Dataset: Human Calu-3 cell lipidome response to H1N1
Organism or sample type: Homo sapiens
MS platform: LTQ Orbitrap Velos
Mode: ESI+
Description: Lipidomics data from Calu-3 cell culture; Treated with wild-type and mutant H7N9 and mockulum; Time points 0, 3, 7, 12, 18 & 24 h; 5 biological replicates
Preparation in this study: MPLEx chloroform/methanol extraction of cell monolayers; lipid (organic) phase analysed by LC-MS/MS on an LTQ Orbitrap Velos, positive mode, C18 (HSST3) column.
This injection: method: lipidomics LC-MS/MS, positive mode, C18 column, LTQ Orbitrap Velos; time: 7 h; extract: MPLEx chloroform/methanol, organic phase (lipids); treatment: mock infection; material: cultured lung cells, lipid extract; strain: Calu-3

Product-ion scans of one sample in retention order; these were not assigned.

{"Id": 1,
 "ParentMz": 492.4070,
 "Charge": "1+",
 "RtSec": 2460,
 "peakList": [[236.193,319],[264.301,439],[270.127,56],[282.295,79],[436.211,57],[447.513,118],[462.491,97],[474.537,999]]}

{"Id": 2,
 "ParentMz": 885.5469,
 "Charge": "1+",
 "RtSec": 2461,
 "peakList": [[184.003,46],[265.064,39],[282.918,348],[284.019,93],[285.132,58],[339.197,32],[602.628,42],[603.579,121],[623.591,96],[624.453,145],[625.514,999],[643.717,63],[667.354,50],[867.800,48]]}

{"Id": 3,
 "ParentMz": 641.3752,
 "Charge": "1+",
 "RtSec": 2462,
 "peakList": [[145.095,82],[195.072,435],[283.165,84],[327.152,117],[339.180,165],[343.201,96],[355.236,74],[369.366,144],[377.337,97],[381.312,242],[383.445,72],[395.260,95],[398.405,74],[399.194,100],[469.236,170],[491.665,118],[513.218,87],[529.390,104],[539.983,71],[543.732,64],[547.687,63],[549.633,122],[553.587,76],[581.370,197],[582.413,102],[584.377,79],[596.549,82],[597.289,132],[599.448,122],[605.231,78],[606.448,69],[609.524,64],[611.953,71],[618.853,103],[623.428,999],[624.492,215]]}

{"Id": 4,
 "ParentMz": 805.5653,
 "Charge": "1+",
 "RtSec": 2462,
 "peakList": [[152.007,284],[219.174,220],[241.156,215],[370.174,999],[588.340,646]]}

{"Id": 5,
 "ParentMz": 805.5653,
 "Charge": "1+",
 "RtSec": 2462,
 "peakList": [[241.067,58],[370.107,527],[588.363,999]]}

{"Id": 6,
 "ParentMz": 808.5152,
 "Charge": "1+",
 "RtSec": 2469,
 "peakList": [[241.078,29],[242.092,19],[370.176,150],[371.158,185],[372.162,81],[588.407,82],[589.409,311],[590.383,386],[808.503,999]]}

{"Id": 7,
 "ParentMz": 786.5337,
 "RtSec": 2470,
 "peakList": [[183.998,353],[185.111,134],[351.142,248],[469.298,78],[561.524,41],[624.463,434],[682.724,111],[701.704,413],[725.356,95],[727.468,999],[730.664,487],[758.000,458],[768.733,521],[772.448,217],[780.332,285]]}

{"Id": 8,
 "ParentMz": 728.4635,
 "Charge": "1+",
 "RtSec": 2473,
 "peakList": [[184.037,999],[315.661,69],[357.104,53],[368.119,110],[379.371,153],[416.127,87],[511.281,208],[514.200,122],[545.562,121],[570.237,77],[668.115,62],[671.444,171],[672.468,84],[685.308,104],[693.331,67],[699.209,156],[709.570,116],[711.155,94]]}

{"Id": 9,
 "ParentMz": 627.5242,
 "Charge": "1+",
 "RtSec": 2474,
 "peakList": [[203.188,39],[269.217,57],[270.168,68],[271.263,41],[339.264,521],[340.264,999],[341.254,864]]}

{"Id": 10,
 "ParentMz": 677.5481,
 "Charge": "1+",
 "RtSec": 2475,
 "peakList": [[125.000,32],[184.073,999],[185.077,283],[186.078,125]]}

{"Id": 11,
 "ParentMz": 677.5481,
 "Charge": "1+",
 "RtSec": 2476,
 "peakList": [[184.029,999],[185.008,380],[186.022,145],[659.676,143]]}

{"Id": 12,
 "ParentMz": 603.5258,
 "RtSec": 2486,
 "peakList": [[135.094,93],[136.142,127],[137.086,106],[149.088,232],[163.071,122],[164.102,118],[173.024,93],[175.160,200],[177.157,95],[178.123,99],[193.140,91],[198.188,82],[201.170,82],[206.194,98],[236.755,125],[238.183,115],[247.259,237],[249.080,200],[263.296,528],[264.220,724],[266.296,840],[267.273,484],[301.229,100],[302.266,142],[320.335,969],[321.288,999],[322.313,96],[323.206,235],[340.327,236],[341.277,238],[417.864,125],[511.564,194],[528.544,195],[529.585,581],[547.611,248],[585.639,208]]}

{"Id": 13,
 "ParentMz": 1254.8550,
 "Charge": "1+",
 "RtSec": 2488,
 "peakList": [[260.083,655],[474.954,401],[550.281,541],[635.316,618],[655.074,322],[698.761,360],[732.563,581],[794.328,377],[823.486,359],[906.086,919],[914.821,496],[938.073,169],[941.750,404],[972.292,230],[1009.836,202],[1077.798,809],[1080.102,531],[1092.418,728],[1093.818,266],[1156.800,387],[1184.281,634],[1195.162,780],[1218.638,383],[1222.469,694],[1236.752,346],[1237.471,999]]}

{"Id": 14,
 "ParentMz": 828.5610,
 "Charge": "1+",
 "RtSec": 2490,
 "peakList": [[184.053,510],[186.032,197],[187.183,290],[219.247,533],[431.231,269],[463.379,425],[492.416,440],[493.389,508],[501.253,999],[549.248,288],[555.107,388],[560.304,504],[681.541,384],[687.410,888],[725.333,227],[733.706,571],[745.586,184],[760.278,353],[769.440,495],[803.811,198],[810.617,315],[811.385,540],[812.435,178],[815.419,396],[817.451,176]]}

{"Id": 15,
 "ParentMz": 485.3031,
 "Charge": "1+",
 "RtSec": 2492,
 "peakList": [[173.080,56],[221.266,6],[229.963,10],[253.088,25],[307.080,74],[314.181,22],[315.120,29],[359.295,20],[379.172,17],[426.107,28],[429.431,34],[441.783,22],[467.483,93],[469.176,28],[476.276,38],[485.305,999]]}

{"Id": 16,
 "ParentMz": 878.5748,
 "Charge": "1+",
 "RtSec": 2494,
 "peakList": [[184.090,140],[287.033,179],[314.064,34],[379.117,150],[499.449,56],[527.325,146],[534.352,44],[543.948,107],[545.167,54],[587.609,64],[615.046,90],[634.630,51],[644.148,42],[653.554,69],[661.407,93],[675.586,53],[679.743,33],[699.736,51],[726.734,130],[738.637,146],[748.492,60],[773.606,134],[793.758,228],[796.767,69],[806.570,63],[818.801,139],[819.718,999],[820.516,50],[821.353,66],[828.484,60],[833.926,38],[835.106,140],[843.586,67],[860.669,314],[861.618,68]]}

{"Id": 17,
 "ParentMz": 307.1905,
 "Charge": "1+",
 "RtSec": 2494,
 "peakList": [[141.122,191],[149.043,999],[167.069,320],[251.168,161],[289.303,216]]}

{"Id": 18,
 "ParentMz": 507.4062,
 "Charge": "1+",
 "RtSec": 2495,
 "peakList": [[137.176,69],[163.098,92],[219.022,82],[223.102,110],[225.130,372],[249.166,386],[253.016,278],[289.948,171],[321.352,156],[352.955,111],[359.109,214],[363.275,86],[381.201,152],[393.198,157],[409.315,417],[419.505,560],[423.726,277],[425.504,178],[437.197,198],[445.537,178],[449.047,138],[450.097,71],[461.436,206],[464.535,121],[489.347,999],[490.212,473]]}

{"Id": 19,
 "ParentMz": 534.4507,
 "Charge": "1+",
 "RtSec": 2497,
 "peakList": [[222.199,100],[232.164,238],[244.101,126],[252.185,92],[277.277,138],[278.273,207],[282.301,168],[283.823,146],[285.167,114],[296.272,80],[338.328,79],[384.234,123],[397.449,52],[400.405,74],[429.304,137],[473.837,333],[474.685,152],[477.535,191],[504.913,65],[514.686,67],[516.382,999],[530.310,139],[531.608,96]]}

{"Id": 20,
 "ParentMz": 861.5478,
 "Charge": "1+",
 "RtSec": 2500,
 "peakList": [[219.161,167],[251.901,277],[299.110,97],[322.956,103],[479.137,176],[505.156,999],[523.169,436],[531.705,182],[542.232,186],[582.428,177],[605.308,222],[611.337,307],[618.436,304],[642.414,409],[658.524,273],[660.879,221],[694.682,324],[699.583,738],[706.453,384],[717.372,258],[737.363,324],[776.737,908],[787.659,215],[798.509,162],[801.362,245],[802.647,484],[804.586,472],[809.802,143],[816.916,287],[825.603,185],[833.531,283],[843.708,970]]}

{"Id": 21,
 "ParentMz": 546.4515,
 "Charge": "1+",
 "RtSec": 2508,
 "peakList": [[185.095,67],[263.114,38],[346.283,361],[347.093,133],[403.237,55],[405.347,85],[414.432,49],[426.174,36],[444.208,31],[447.472,232],[449.977,62],[450.944,31],[460.129,46],[470.434,85],[479.248,50],[489.122,69],[494.340,104],[499.467,47],[501.903,87],[503.489,36],[511.480,106],[520.109,71],[528.519,394],[529.330,999],[530.145,86],[530.992,138]]}

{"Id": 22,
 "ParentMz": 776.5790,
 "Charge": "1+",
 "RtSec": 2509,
 "peakList": [[184.043,472],[388.202,106],[411.948,236],[431.929,55],[447.174,197],[460.818,45],[504.352,999],[511.265,126],[522.305,911],[536.818,48],[614.194,170],[620.739,91],[623.306,151],[624.902,145],[652.790,334],[654.387,404],[658.589,105],[662.506,517],[691.354,287],[717.538,515],[718.714,236],[734.873,204],[738.566,230],[759.353,749],[760.291,198]]}

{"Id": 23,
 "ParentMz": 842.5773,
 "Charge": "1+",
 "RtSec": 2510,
 "peakList": [[109.980,34],[122.120,39],[149.146,41],[157.988,34],[184.073,999],[196.067,38],[198.974,55],[204.770,38],[256.933,38],[262.253,471],[280.262,60],[447.341,65],[484.447,39],[508.909,38],[579.763,44],[698.875,38],[719.069,34],[788.435,41],[810.579,41]]}

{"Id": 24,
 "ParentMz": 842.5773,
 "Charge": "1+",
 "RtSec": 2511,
 "peakList": [[184.074,469],[256.214,279],[262.228,743],[262.901,80],[282.995,94],[306.150,140],[400.431,90],[409.160,117],[463.539,157],[487.415,68],[489.434,92],[490.670,113],[500.547,999],[501.554,160],[502.497,281],[513.184,102],[556.230,124],[560.274,111],[604.938,92],[622.504,531],[648.629,138],[657.547,82],[660.784,71],[662.525,484],[680.695,834],[681.547,89],[685.728,114],[688.714,100],[741.716,81],[755.542,129],[771.965,64],[783.645,173],[796.274,125],[806.614,269],[824.544,734],[825.571,184]]}

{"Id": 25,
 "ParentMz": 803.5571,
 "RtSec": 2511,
 "peakList": [[184.079,501],[203.080,39],[204.191,66],[219.100,884],[220.101,599],[221.135,212],[222.019,40],[301.683,48],[337.354,37],[385.261,34],[386.322,50],[504.281,30],[505.275,59],[506.311,36],[508.539,38],[562.344,66],[585.347,35],[618.656,34],[619.274,30],[662.643,58],[674.132,55],[700.436,36],[702.570,94],[704.309,37],[705.672,128],[729.432,34],[730.528,129],[744.467,75],[745.376,44],[761.538,45],[767.654,66],[785.616,999],[786.554,812],[787.346,74],[794.748,110]]}

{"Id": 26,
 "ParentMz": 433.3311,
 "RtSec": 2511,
 "peakList": [[98.984,999],[149.023,96],[208.953,251],[210.950,321],[313.273,30],[320.920,56],[322.916,38]]}

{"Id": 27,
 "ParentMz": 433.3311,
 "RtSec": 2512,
 "peakList": [[126.928,81],[209.000,178],[259.214,97],[275.172,99],[289.264,51],[307.310,42],[319.798,161],[320.961,965],[322.950,244],[344.252,44],[377.085,999],[416.404,93],[424.813,164]]}

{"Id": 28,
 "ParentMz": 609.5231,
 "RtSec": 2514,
 "peakList": [[113.149,47],[127.049,81],[142.956,146],[148.933,54],[155.163,138],[157.136,63],[159.111,140],[161.032,81],[181.027,47],[183.155,216],[201.214,164],[209.115,72],[225.177,349],[226.968,46],[251.302,55],[253.183,104],[255.060,93],[261.022,58],[263.237,560],[267.258,161],[275.325,62],[281.192,999],[293.322,459],[295.178,56],[297.021,66],[305.164,66],[311.180,130],[323.225,170],[367.364,237],[369.299,315],[385.197,83],[396.993,50],[421.726,56],[435.521,71],[524.160,58],[591.382,86]]}

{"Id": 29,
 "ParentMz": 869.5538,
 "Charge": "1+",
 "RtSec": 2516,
 "peakList": [[209.100,50],[287.045,44],[288.964,37],[311.136,122],[464.300,52],[474.933,41],[477.375,56],[488.523,60],[497.236,93],[511.279,68],[512.418,57],[529.289,63],[530.087,60],[539.101,42],[585.150,34],[600.277,59],[609.619,999],[627.675,155],[650.292,40],[667.480,46],[685.432,82],[697.846,50],[739.169,60],[767.540,97],[771.730,40],[775.498,42],[784.553,52],[809.699,50],[810.466,56],[817.445,55],[825.343,34],[826.166,52],[838.362,46],[841.868,52],[851.636,322],[852.742,49]]}

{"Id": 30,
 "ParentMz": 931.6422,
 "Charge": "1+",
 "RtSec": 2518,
 "peakList": [[93.866,38],[100.136,42],[102.024,42],[128.855,38],[138.014,48],[184.073,182],[203.135,40],[223.092,39],[241.954,38],[270.189,35],[273.329,39],[277.908,37],[281.756,46],[286.990,999],[287.993,244],[288.995,133],[343.733,35],[373.155,68],[392.398,38],[410.895,39],[444.803,36],[533.052,39],[628.801,43],[665.583,54],[671.444,491],[711.189,42],[802.217,47],[830.166,41]]}

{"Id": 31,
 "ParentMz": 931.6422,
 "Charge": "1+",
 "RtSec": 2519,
 "peakList": [[286.922,799],[287.982,176],[289.126,148],[305.124,54],[391.232,71],[464.188,39],[611.343,53],[614.165,104],[615.500,63],[620.058,53],[649.324,76],[666.615,70],[667.664,79],[671.518,999],[672.208,116],[675.321,42],[689.505,167],[693.263,50],[727.682,52],[743.259,53],[746.660,66],[754.020,44],[769.652,45],[785.374,42],[794.628,39],[795.679,42],[836.379,58],[846.573,72],[847.688,41],[871.099,71],[873.693,122],[901.472,41],[905.600,38],[913.612,439],[914.784,44],[929.116,43]]}

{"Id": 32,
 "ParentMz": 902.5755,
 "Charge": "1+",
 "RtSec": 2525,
 "peakList": [[301.039,156],[302.019,188],[347.216,137],[423.292,280],[496.561,247],[503.314,45],[505.130,131],[540.909,193],[578.555,208],[593.301,270],[622.392,114],[642.746,245],[664.140,192],[689.657,407],[698.817,232],[701.548,287],[722.471,485],[741.573,87],[752.841,558],[799.495,124],[800.392,99],[804.729,147],[815.547,602],[838.060,182],[843.435,526],[844.666,260],[845.501,107],[856.672,181],[858.788,380],[884.383,999],[889.257,263]]}

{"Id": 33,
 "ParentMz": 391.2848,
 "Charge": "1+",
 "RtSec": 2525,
 "peakList": [[113.136,204],[149.004,748],[167.003,260],[195.194,47],[233.109,47],[247.101,42],[261.131,148],[279.114,999],[312.366,45],[373.446,112]]}

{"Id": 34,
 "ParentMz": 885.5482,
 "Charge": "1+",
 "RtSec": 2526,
 "peakList": [[184.073,468],[185.077,34],[283.018,999],[284.022,302],[285.023,200],[339.288,55],[447.339,52],[601.524,33],[602.514,39],[603.523,161],[625.514,116]]}

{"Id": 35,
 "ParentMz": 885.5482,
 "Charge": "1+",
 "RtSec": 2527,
 "peakList": [[282.888,946],[283.980,204],[285.020,219],[463.229,61],[527.206,72],[545.147,45],[554.716,39],[595.448,74],[597.217,56],[600.649,58],[601.643,123],[602.761,111],[603.770,260],[621.880,43],[623.582,166],[624.611,545],[625.548,999],[628.632,48],[629.490,53],[642.514,107],[647.230,49],[661.453,48],[667.463,56],[705.551,46],[725.144,46],[741.617,57],[765.682,55],[787.324,101],[805.435,88],[825.661,57],[826.579,68],[827.400,45],[833.559,60],[849.399,68],[857.474,53],[868.500,75]]}

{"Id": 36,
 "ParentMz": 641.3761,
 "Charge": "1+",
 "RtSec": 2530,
 "peakList": [[137.913,185],[217.112,269],[256.261,215],[284.183,191],[291.277,181],[351.159,172],[353.351,199],[357.284,164],[371.387,169],[385.212,151],[387.298,209],[403.233,184],[421.461,325],[424.299,212],[469.440,280],[473.293,389],[484.285,212],[486.307,305],[487.087,297],[508.220,186],[517.728,207],[547.404,196],[549.561,167],[556.730,185],[567.481,307],[570.311,185],[577.333,192],[579.811,201],[580.789,317],[582.471,216],[584.630,413],[595.514,193],[604.220,230],[621.241,337],[623.538,996],[624.477,999]]}

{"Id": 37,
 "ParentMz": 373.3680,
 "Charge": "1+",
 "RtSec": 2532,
 "peakList": [[93.102,517],[147.987,162],[187.135,496],[189.073,66],[201.198,275],[203.020,133],[205.133,126],[219.090,77],[220.115,106],[227.065,151],[230.108,56],[263.187,88],[266.231,52],[292.366,201],[297.174,200],[313.171,54],[316.061,45],[317.316,253],[332.108,191],[339.281,100],[342.273,299],[354.387,210],[355.386,999],[356.297,97],[358.076,648]]}

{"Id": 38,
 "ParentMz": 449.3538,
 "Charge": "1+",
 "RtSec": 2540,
 "peakList": [[100.088,63],[141.120,845],[142.119,623],[143.112,146],[150.057,31],[288.332,63],[289.192,413],[290.091,879],[291.135,999],[308.279,155],[309.186,269],[431.314,44]]}

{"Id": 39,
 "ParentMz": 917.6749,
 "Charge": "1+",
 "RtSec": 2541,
 "peakList": [[469.349,619],[470.325,999],[471.324,605]]}

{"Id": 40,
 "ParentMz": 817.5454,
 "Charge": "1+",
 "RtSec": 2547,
 "peakList": [[125.000,49],[132.152,33],[184.073,999],[185.077,133],[198.973,208],[219.174,373],[283.019,639],[401.241,31],[447.340,38],[483.336,35],[514.453,41],[535.509,117],[589.033,31],[755.273,37],[764.248,34]]}
